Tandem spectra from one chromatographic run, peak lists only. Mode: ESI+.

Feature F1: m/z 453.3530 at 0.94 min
(83.0886,7);(84.0823,6);(91.0571,6);(100.1151,100);(111.0473,16);(112.0727,7);(117.1420,7);(128.0741,15);(140.0756,5);(141.1178,9);(182.1587,65);(183.1616,19);(199.2274,8);(209.1689,67);(210.1523,48);(210.1837,14);(211.1564,8);(226.1917,6);(227.1887,12);(326.2916,14);(343.3189,9);(453.3590,18)

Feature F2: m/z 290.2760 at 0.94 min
(88.0786,97);(89.0809,7);(118.0906,17);(242.2520,100);(243.2543,13);(244.2722,3)

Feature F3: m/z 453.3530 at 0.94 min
(83.0881,8);(98.0989,6);(100.1152,100);(101.1177,8);(110.0645,8);(111.0474,17);(128.0732,9);(139.0918,6);(140.0700,6);(170.1416,8);(182.1581,72);(183.1632,4);(209.1686,35);(210.1553,50);(211.1565,7);(226.1973,10);(227.1827,13);(228.1646,4);(326.2858,11);(336.2290,9);(343.3110,8);(453.3497,9)

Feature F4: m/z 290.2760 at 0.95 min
(88.0787,100);(89.0828,4);(118.0909,9);(242.2540,76);(243.2578,11);(290.2771,4)

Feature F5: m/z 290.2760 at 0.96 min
(74.0641,3);(88.0790,100);(89.0820,3);(118.0909,13);(242.2537,63);(243.2581,11);(272.2656,3)

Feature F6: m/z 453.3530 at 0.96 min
(83.0894,8);(98.1009,10);(100.0786,14);(100.1155,100);(111.0475,18);(128.0733,10);(139.0876,9);(140.0735,5);(140.0873,5);(141.1163,5);(182.1584,86);(183.1606,7);(192.1421,7);(209.1725,49);(210.1555,70);(211.1548,6);(213.1807,7);(226.1978,17);(227.1790,6);(343.3118,14);(435.3395,5);(453.3514,18)

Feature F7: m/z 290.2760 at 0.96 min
(88.0791,100);(118.0895,15);(242.2533,86);(243.2539,11)

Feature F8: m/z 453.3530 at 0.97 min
(100.0788,6);(100.1151,100);(101.1174,5);(110.0626,9);(111.0483,14);(112.0773,8);(126.0970,6);(139.0909,11);(140.0739,5);(141.1206,7);(182.1586,80);(183.1617,5);(192.1440,4);(209.1697,40);(210.1544,64);(213.1821,5);(226.1962,16);(326.2852,9);(336.2305,7);(343.3152,12);(436.3292,5);(453.3535,10)

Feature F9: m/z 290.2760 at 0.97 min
(118.0894,10);(242.2521,100);(243.2556,17);(290.2759,3)

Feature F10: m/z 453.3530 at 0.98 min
(83.0889,8);(100.0803,11);(100.1150,94);(111.0479,13);(126.0932,5);(128.0744,7);(139.0896,5);(164.1518,6);(182.1576,100);(192.1418,5);(199.1862,5);(209.1694,55);(210.1555,59);(210.1746,12);(211.1553,11);(226.1931,14);(227.1810,5);(326.2842,9);(336.2310,5);(343.3063,7);(344.3033,5);(435.3371,5)

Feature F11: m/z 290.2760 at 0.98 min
(88.0790,100);(89.0820,4);(118.0898,12);(242.2531,72);(243.2569,10)

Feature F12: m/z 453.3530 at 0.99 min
(98.0991,5);(100.0784,8);(100.1153,100);(101.1190,5);(110.0611,4);(111.0481,7);(112.0805,4);(128.0750,6);(139.0896,7);(140.0724,7);(141.1153,8);(182.1582,59);(209.1692,33);(210.1534,37);(211.1560,7);(213.1848,4);(226.2007,10);(227.1829,7);(326.2838,8);(336.2327,4);(343.3140,4);(453.3536,12)

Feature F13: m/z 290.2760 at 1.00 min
(74.0630,3);(88.0791,100);(89.0824,4);(118.0897,16);(242.2543,75);(243.2570,13)

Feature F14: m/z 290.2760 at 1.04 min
(74.0616,4);(88.0790,100);(89.0816,4);(118.0898,14);(242.2534,78);(243.2573,13)

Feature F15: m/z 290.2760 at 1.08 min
(88.0786,100);(118.0891,12);(242.2538,72);(243.2576,12)

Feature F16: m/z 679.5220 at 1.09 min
(100.1153,37);(128.0749,5);(182.1583,23);(209.1698,72);(210.1551,100);(211.1555,9);(226.1954,7);(227.1826,5);(228.1654,6);(326.2870,16);(327.2847,5);(336.2340,18);(337.2279,6);(343.3145,5);(435.3416,11);(436.3282,7);(452.3674,11);(453.3587,8);(552.4564,8);(661.5126,13);(662.5163,6);(679.5232,90)

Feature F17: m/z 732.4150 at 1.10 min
(70.0682,32);(84.0476,34);(86.0988,14);(91.0543,11);(96.0824,9);(101.0753,9);(102.0569,31);(115.0909,87);(136.0799,100);(137.0811,9);(198.1267,12);(203.1017,14);(226.1257,52);(231.1093,13);(246.1296,12);(247.1138,12);(249.1664,14);(254.2529,10);(297.1595,11);(366.2690,9);(620.3212,12);(643.4105,14)

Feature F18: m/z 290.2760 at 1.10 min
(74.0631,3);(88.0789,100);(118.0891,13);(242.2535,75);(243.2567,11)

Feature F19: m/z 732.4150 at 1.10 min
(70.0675,36);(84.0475,35);(86.1004,22);(91.0578,21);(101.0736,16);(102.0579,51);(115.0906,91);(136.0796,100);(137.0841,12);(173.0968,19);(198.1251,21);(226.1215,76);(247.1049,17);(249.1634,10);(274.1277,13);(278.1550,11);(290.2781,21);(344.1667,17);(609.3788,11);(661.4322,12);(662.4387,10);(676.3177,14)

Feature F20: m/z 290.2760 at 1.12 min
(74.0637,4);(88.0790,100);(118.0901,12);(119.0909,3);(242.2542,82);(243.2553,12)

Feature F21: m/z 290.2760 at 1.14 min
(74.0631,8);(88.0786,100);(89.0826,7);(115.0536,3);(118.0872,10);(138.9635,3);(145.0693,5);(242.2539,72);(243.2573,16)

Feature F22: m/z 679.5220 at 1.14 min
(100.1154,31);(140.0745,6);(182.1591,23);(209.1700,60);(210.1545,93);(211.1562,10);(226.1999,9);(227.1829,4);(228.1613,6);(309.2586,4);(326.2867,22);(327.2842,7);(336.2279,19);(337.2165,5);(435.3438,17);(436.3441,11);(452.3698,14);(453.3644,12);(454.3353,5);(552.4557,7);(661.5129,25);(679.5213,100)

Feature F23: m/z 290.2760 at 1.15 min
(88.0781,100);(91.0566,14);(92.0622,5);(97.0532,4);(102.0516,5);(105.0762,5);(117.0727,12);(118.0882,14);(122.0854,5);(124.0417,4);(129.0675,3);(131.0740,7);(132.0851,5);(132.9090,3);(143.0897,5);(147.0697,4);(158.0652,6);(167.0878,5);(242.2530,78);(243.2601,7);(272.2537,3);(273.2839,3)

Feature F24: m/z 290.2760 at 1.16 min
(58.0673,4);(79.0564,5);(88.0787,100);(89.0802,8);(91.0570,8);(103.0570,7);(107.0811,7);(108.0641,7);(115.9651,4);(117.0724,10);(118.0928,11);(120.0879,8);(130.0694,5);(131.0850,11);(141.0724,5);(167.0874,7);(174.1255,5);(242.2506,96);(243.2527,5);(244.2625,9);(279.6955,11);(290.2722,5)

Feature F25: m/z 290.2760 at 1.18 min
(77.0416,5);(79.0526,8);(88.0787,100);(91.0580,29);(94.0672,6);(98.0633,7);(103.0566,5);(107.0869,6);(115.0581,9);(117.8912,5);(118.0900,29);(120.0842,6);(128.0628,9);(128.0741,9);(131.0761,10);(153.0726,9);(156.0923,7);(158.1000,6);(168.1180,7);(228.2262,5);(242.2528,77);(243.2585,18)

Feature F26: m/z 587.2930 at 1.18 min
(93.0753,4);(115.0603,3);(141.0603,5);(147.0435,5);(155.0854,6);(203.0599,10);(213.0878,6);(243.1049,9);(259.0918,10);(287.8991,3);(313.1807,6);(363.2047,14);(407.2267,79);(408.2255,7);(409.2401,28);(411.2521,4);(421.1524,14);(431.8498,5);(457.2909,5);(491.2358,3);(559.3936,4);(587.2922,100)

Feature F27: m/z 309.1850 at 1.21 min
(90.0596,3);(91.0572,3);(109.1068,3);(154.9047,3);(209.8788,100);(210.8810,17);(211.8699,8);(211.8840,5);(227.8911,24);(228.8838,12);(228.9016,3);(250.9090,8);(268.9170,6)

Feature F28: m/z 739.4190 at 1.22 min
(115.0907,48);(136.0804,100);(198.1268,20);(203.1032,16);(219.1196,10);(226.1224,96);(231.1025,17);(233.1252,15);(246.1317,16);(247.1149,15);(249.1648,43);(252.1347,9);(268.2701,20);(278.1545,12);(280.1250,10);(302.1421,12);(389.1915,25);(412.2289,16);(491.2756,9);(508.2427,15);(657.4236,10);(661.4440,14)

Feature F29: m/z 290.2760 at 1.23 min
(74.0644,7);(77.0366,11);(84.0821,15);(88.0791,100);(91.0601,21);(96.0363,13);(107.0755,6);(108.0803,8);(115.0582,11);(118.0879,10);(120.0756,15);(120.0956,8);(132.0482,8);(138.9535,9);(145.0793,9);(152.0682,6);(161.1140,5);(172.1248,6);(181.1048,7);(219.1903,5);(242.2549,20);(243.2621,9)

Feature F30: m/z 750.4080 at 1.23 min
(70.0680,58);(84.0471,84);(102.0584,95);(115.0904,100);(116.0939,17);(136.0780,57);(226.1220,32);(233.2274,13);(269.2720,14);(291.1384,18);(379.2979,16);(405.1835,13);(409.6948,18);(454.2129,15);(487.7120,16);(543.7626,20);(567.2925,40);(640.2722,16);(658.4649,13);(696.2838,17);(697.3300,20);(700.7197,21)

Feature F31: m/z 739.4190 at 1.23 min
(70.0676,27);(84.0486,32);(86.1006,17);(101.0745,12);(102.0587,38);(115.0905,86);(136.0786,100);(137.0806,8);(141.1046,8);(198.1261,7);(226.1240,52);(231.1028,14);(247.1152,13);(249.1651,14);(264.1365,7);(268.2743,14);(302.1313,8);(389.1932,11);(398.2994,8);(523.2745,8);(620.3117,10);(675.4417,11)

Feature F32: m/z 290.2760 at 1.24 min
(77.0423,12);(84.0858,9);(88.0792,100);(89.0802,11);(91.0598,38);(93.0748,22);(94.0683,9);(105.0760,25);(106.0676,16);(115.0612,9);(120.0950,13);(129.0698,39);(132.0785,11);(141.0801,16);(142.0901,9);(157.0676,9);(160.0470,11);(160.0816,10);(165.0765,12);(178.0795,14);(232.0959,12);(242.2532,56)

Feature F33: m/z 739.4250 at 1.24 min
(115.0894,38);(136.0791,100);(181.1036,8);(198.1276,10);(226.1214,86);(227.1268,9);(231.1014,14);(233.1318,10);(244.1316,9);(246.1276,13);(247.1138,21);(249.1643,37);(260.1373,10);(268.2715,27);(278.1563,10);(284.1277,9);(302.1402,13);(370.3015,11);(389.1887,14);(398.2925,10);(523.2635,12);(675.4394,12)

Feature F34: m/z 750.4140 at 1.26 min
(70.0671,22);(84.0477,51);(86.0987,10);(91.0549,9);(102.0574,63);(115.0892,100);(136.0802,26);(137.0796,9);(191.0805,9);(268.2701,18);(454.2167,18);(496.2596,10);(529.2486,13);(534.3652,17);(543.2546,13);(543.4070,12);(567.2986,22);(568.3006,12);(624.3370,13);(640.2771,8);(674.3287,14);(698.3199,9)

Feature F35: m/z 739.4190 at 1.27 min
(115.0893,46);(119.0479,12);(136.0792,92);(141.1064,24);(198.1304,15);(202.0915,12);(203.1057,13);(213.0867,11);(226.1223,100);(227.1190,28);(231.1012,11);(246.1332,11);(247.1097,25);(249.1651,41);(268.2751,29);(344.1631,12);(354.1278,12);(370.2972,15);(389.1892,11);(523.2543,18);(620.3134,19);(675.4414,24)

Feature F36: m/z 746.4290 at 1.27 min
(70.0681,42);(72.0844,9);(84.0481,28);(86.0988,19);(102.0579,32);(115.0902,100);(136.0795,76);(169.1378,8);(198.1282,16);(203.1112,15);(226.1233,94);(227.1254,9);(231.1042,15);(237.2290,8);(247.1161,20);(249.1612,17);(250.1703,8);(254.2553,15);(412.2264,14);(523.2560,11);(620.3144,21);(661.4102,13)

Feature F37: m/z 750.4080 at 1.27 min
(70.0675,20);(84.0469,50);(86.0980,9);(102.0593,76);(115.0892,100);(119.0488,11);(136.0809,77);(226.1212,11);(268.2744,12);(304.1363,10);(319.1511,11);(373.1941,10);(436.2080,15);(454.2088,17);(486.2164,15);(508.2522,12);(534.3671,12);(567.2924,34);(568.2979,13);(659.3178,15);(696.3286,26);(730.3574,21)

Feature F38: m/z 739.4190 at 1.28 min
(70.0684,62);(84.0461,30);(86.0989,22);(91.0577,11);(102.0578,42);(115.0903,78);(136.0791,100);(137.0843,12);(141.1063,15);(169.1005,14);(181.1015,11);(202.0927,12);(203.1041,17);(226.1237,76);(247.1199,13);(249.1638,16);(268.2654,15);(302.1407,11);(370.3051,10);(389.1865,12);(543.2775,10);(675.4482,11)

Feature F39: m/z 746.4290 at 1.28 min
(70.0674,27);(84.0473,36);(86.0987,19);(101.0763,13);(102.0581,53);(115.0906,100);(124.1158,10);(136.0802,86);(198.1281,30);(199.1137,9);(226.1240,93);(231.1040,18);(246.1311,17);(247.1140,21);(249.1638,35);(254.2540,30);(376.1650,12);(384.2856,9);(389.1891,12);(607.3296,12);(620.3234,15);(661.4203,8)

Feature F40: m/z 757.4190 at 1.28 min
(70.0696,9);(84.0489,44);(102.0585,72);(109.1014,10);(115.0903,100);(116.0919,13);(136.0807,39);(136.1010,14);(182.1209,13);(197.1413,8);(226.1237,19);(247.1229,9);(254.2545,37);(268.2737,14);(429.1743,9);(439.1887,9);(482.2479,22);(486.1893,11);(549.2548,19);(557.2745,9);(585.2832,8);(713.3020,9)

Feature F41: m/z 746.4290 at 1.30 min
(70.0670,35);(84.0486,26);(102.0584,34);(115.0896,100);(116.0949,11);(136.0796,70);(169.1396,13);(198.1301,20);(226.1246,76);(227.1276,11);(231.1069,19);(246.1286,14);(247.1128,17);(249.1663,22);(254.2510,27);(274.1255,11);(356.2794,19);(389.1872,19);(606.3016,16);(620.3137,13);(705.3392,10);(739.3914,12)

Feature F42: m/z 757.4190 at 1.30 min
(70.0667,18);(84.0470,78);(102.0587,71);(115.0890,100);(128.0616,27);(136.0790,88);(145.1113,18);(182.1173,20);(198.1331,16);(206.1216,16);(248.1012,19);(268.2670,23);(296.1064,15);(383.1608,29);(482.2403,40);(529.2527,20);(550.7634,19);(604.3427,24);(633.3649,26);(663.8381,17);(702.7907,16);(725.3736,19)

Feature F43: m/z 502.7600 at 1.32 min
(91.0565,29);(98.0642,10);(107.0530,29);(116.0745,14);(119.0529,11);(122.0284,13);(125.0783,11);(135.0570,12);(136.0792,100);(137.0869,10);(146.0645,10);(163.0878,15);(184.2118,95);(185.2140,27);(188.0632,10);(188.0758,15);(208.0781,11);(209.1973,26);(242.1155,14);(275.1138,16);(286.1060,13);(480.3288,12)

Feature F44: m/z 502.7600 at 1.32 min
(84.0468,14);(91.0594,22);(98.0615,12);(107.0535,12);(111.0595,15);(115.0515,15);(119.0534,20);(129.0684,16);(136.0783,100);(143.0841,16);(146.0645,13);(147.0467,19);(184.2121,67);(184.2324,26);(185.2156,22);(210.2256,12);(216.0613,11);(233.0973,23);(262.0982,23);(299.0973,11);(317.1414,10);(465.1740,15)

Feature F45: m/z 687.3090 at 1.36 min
(119.0528,9);(157.1050,8);(201.0416,9);(203.0575,12);(213.0957,9);(217.1232,9);(241.0884,16);(243.1006,10);(244.9091,9);(303.0752,74);(379.1787,21);(389.2143,30);(391.2360,39);(407.2265,67);(408.2269,9);(409.2421,7);(485.2518,14);(486.6834,7);(521.1761,17);(569.2821,100);(570.2999,15);(687.3026,36)

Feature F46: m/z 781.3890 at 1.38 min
(86.0979,4);(186.0478,3);(294.1385,4);(298.1432,4);(328.1502,6);(396.2199,6);(458.2128,12);(476.2338,57);(477.2307,15);(505.2719,3);(556.2882,5);(558.2731,6);(584.2896,3);(600.2963,8);(601.3099,3);(614.1918,4);(617.3129,6);(618.2901,3);(619.3366,5);(688.7317,3);(763.3857,3);(781.3967,100)

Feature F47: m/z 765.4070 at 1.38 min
(288.1564,4);(316.1398,4);(380.2254,8);(432.1983,3);(446.2159,3);(448.2406,8);(450.2147,46);(451.2209,5);(492.2286,7);(542.2796,100);(543.2820,32);(544.2862,5);(584.2895,6);(673.3410,14);(674.3448,6);(747.4141,4);(765.4024,41)

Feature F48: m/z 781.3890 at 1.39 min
(119.1202,7);(132.0476,8);(172.0792,12);(268.1298,7);(316.1407,17);(328.1670,25);(328.1957,8);(466.2133,8);(476.2348,100);(477.2323,16);(478.2319,8);(514.2777,10);(515.2518,10);(539.2661,13);(558.2631,11);(558.2864,9);(559.2633,27);(600.2929,25);(601.2989,12);(601.3431,12);(699.3297,7);(738.4099,8)

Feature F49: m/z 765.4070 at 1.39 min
(380.2228,6);(448.2375,5);(450.2169,43);(451.2220,4);(492.2277,6);(493.2390,3);(540.3002,5);(542.2808,100);(543.2826,23);(584.2866,4);(673.3401,20);(674.3458,5);(747.4037,5);(765.4026,39)

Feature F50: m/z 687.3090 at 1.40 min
(141.0217,6);(203.0567,26);(285.0638,7);(303.0756,45);(305.0786,5);(313.1766,7);(363.1951,10);(389.2244,17);(389.3629,7);(391.2276,5);(407.2269,27);(408.2337,18);(410.2422,6);(467.2648,5);(491.2412,5);(551.6289,7);(569.2805,100);(570.2790,35);(570.3521,10);(571.2895,14);(669.3225,10);(670.2971,5)

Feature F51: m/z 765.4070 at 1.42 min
(380.2240,5);(448.2383,4);(450.2173,44);(451.2204,5);(492.2243,6);(540.2990,4);(542.2810,100);(543.2828,26);(544.2887,4);(584.2908,5);(673.3405,20);(674.3444,5);(747.3907,5);(765.4031,47)

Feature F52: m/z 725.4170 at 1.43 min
(91.0569,23);(119.0904,21);(121.0690,18);(122.0632,19);(129.0753,16);(131.0891,23);(136.1146,39);(143.0893,45);(158.1045,17);(160.0813,24);(167.0880,34);(182.1197,75);(183.1232,25);(197.1323,26);(208.1303,19);(209.0979,23);(209.1374,32);(214.1299,20);(223.1509,39);(251.1502,100);(306.1876,22);(432.2602,22)

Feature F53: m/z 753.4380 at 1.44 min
(70.0678,37);(84.0468,33);(86.0995,16);(101.0748,9);(102.0583,34);(115.0906,100);(136.0794,80);(169.1403,14);(178.8920,7);(198.1286,17);(209.1008,7);(226.1249,72);(231.1040,13);(246.1334,8);(247.1105,13);(249.1660,24);(264.1413,11);(268.2723,22);(370.3010,7);(389.1877,14);(620.3232,10);(621.3232,8)

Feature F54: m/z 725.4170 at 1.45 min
(119.0870,29);(121.0714,19);(122.0675,18);(131.0884,32);(136.1151,31);(143.0877,24);(145.1065,37);(169.1047,23);(174.0947,25);(181.1049,20);(182.1216,100);(186.0911,20);(209.1015,25);(209.1355,35);(214.1255,24);(219.1201,19);(223.1509,51);(226.1289,22);(251.1508,74);(261.1377,19);(262.1319,21);(272.1294,19)

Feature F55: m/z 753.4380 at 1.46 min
(70.0679,33);(84.0474,36);(86.1004,20);(101.0744,9);(102.0581,28);(115.0901,100);(119.0492,10);(124.1143,7);(136.0795,63);(169.1367,14);(198.1284,22);(203.1056,11);(226.1239,63);(227.1256,10);(231.1008,17);(247.1146,18);(249.1647,20);(268.2706,18);(398.2978,9);(412.2299,11);(620.3149,18);(675.4472,11)

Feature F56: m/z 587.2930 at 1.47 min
(107.0561,4);(128.0412,3);(147.0468,7);(155.0883,4);(161.1423,6);(203.0524,12);(217.1307,3);(231.1198,5);(259.1014,10);(313.1842,17);(314.1799,5);(343.1899,3);(389.2197,4);(399.3305,3);(407.2213,19);(408.2220,5);(409.2437,24);(421.1528,26);(422.2007,4);(425.2399,4);(426.2408,3);(587.2941,100)

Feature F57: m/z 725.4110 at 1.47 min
(121.0690,21);(122.0651,46);(128.0631,26);(129.0730,33);(131.0913,32);(136.1141,25);(143.0893,51);(145.1045,28);(157.1104,26);(164.1060,22);(165.9028,23);(171.1204,22);(181.1082,24);(182.1220,100);(206.1110,21);(209.1399,51);(214.1262,25);(223.1525,67);(234.1229,28);(245.1251,23);(251.1482,78);(432.2701,45)

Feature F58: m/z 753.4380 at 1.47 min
(70.0690,33);(84.0481,29);(86.0993,19);(101.0736,10);(102.0581,24);(115.0899,100);(136.0794,75);(169.1387,12);(181.1028,16);(198.1278,17);(203.1088,11);(226.1231,87);(227.1241,9);(231.1033,10);(247.1166,9);(249.1675,20);(268.2684,22);(274.1206,10);(344.1655,14);(389.1893,12);(523.2675,17);(620.2932,9)

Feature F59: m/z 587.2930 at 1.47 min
(123.0494,6);(135.0555,4);(147.0486,4);(217.1250,12);(242.0906,3);(243.1025,5);(257.1271,4);(259.0993,4);(285.1952,3);(310.2091,5);(313.1835,28);(314.1863,10);(329.1714,3);(406.0755,5);(407.2207,27);(408.2136,4);(408.2415,4);(409.2341,4);(419.2585,3);(421.1553,15);(423.1601,5);(587.2879,100)

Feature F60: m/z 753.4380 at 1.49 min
(70.0686,45);(84.0477,42);(86.0978,24);(102.0581,48);(115.0901,100);(129.0683,12);(136.0785,100);(169.1408,13);(181.0996,12);(198.1285,18);(203.1107,18);(226.1243,71);(231.1075,9);(247.1141,28);(249.1647,25);(260.1430,11);(268.2714,12);(278.1516,9);(330.1730,12);(389.1885,15);(398.2952,14);(523.2642,18)

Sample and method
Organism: Bacillus velezensis and Rhizoctonia solani
Instrument: Xevo G2 Q-Tof
Preparation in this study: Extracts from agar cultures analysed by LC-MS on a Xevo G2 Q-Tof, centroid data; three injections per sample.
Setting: co-culture zone, B. velezensis side
Treatment: co-culture with R. solani
Title: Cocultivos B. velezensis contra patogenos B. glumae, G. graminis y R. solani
